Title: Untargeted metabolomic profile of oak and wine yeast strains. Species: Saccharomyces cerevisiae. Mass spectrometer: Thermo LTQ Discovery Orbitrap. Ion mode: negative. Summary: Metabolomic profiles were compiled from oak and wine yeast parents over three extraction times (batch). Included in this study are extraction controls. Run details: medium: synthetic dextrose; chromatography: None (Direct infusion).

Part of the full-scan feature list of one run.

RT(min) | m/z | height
0.11 | 88.041 | 3.1e4
0.11 | 419.514 | 3.0e4
0.12 | 216.909 | 4.5e5
0.12 | 655.698 | 2.8e5
0.12 | 59.014 | 1.5e5
0.12 | 163.975 | 1.2e5
0.12 | 271.228 | 1.0e5
0.12 | 265.148 | 5.4e4
0.12 | 486.174 | 4.8e4
0.12 | 118.051 | 3.6e4
0.12 | 314.878 | 3.1e4
0.12 | 299.006 | 2.9e4
0.13 | 227.202 | 1.0e6
0.13 | 655.565 | 2.5e5
0.13 | 655.403 | 2.2e5
0.13 | 91.040 | 1.6e5
0.13 | 87.009 | 1.0e5
0.13 | 325.184 | 6.8e4
0.13 | 163.907 | 6.3e4
0.13 | 428.818 | 5.5e4
0.13 | 180.060 | 3.7e4
0.13 | 297.153 | 3.4e4
0.13 | 339.200 | 3.1e4
0.14 | 79.958 | 1.3e6
0.14 | 171.139 | 1.1e5
0.14 | 234.878 | 1.1e5
0.14 | 97.960 | 9.5e4
0.14 | 163.887 | 9.0e4
0.14 | 163.898 | 7.4e4
0.14 | 655.105 | 6.3e4
0.14 | 81.953 | 5.7e4
0.14 | 72.829 | 3.6e4
0.14 | 281.248 | 1.0e5
0.14 | 163.986 | 7.4e4
0.14 | 486.104 | 4.9e4
0.14 | 163.863 | 3.8e4
0.14 | 72.822 | 3.5e4
0.15 | 655.351 | 1.0e5
0.15 | 102.056 | 9.6e4
0.15 | 163.912 | 9.4e4
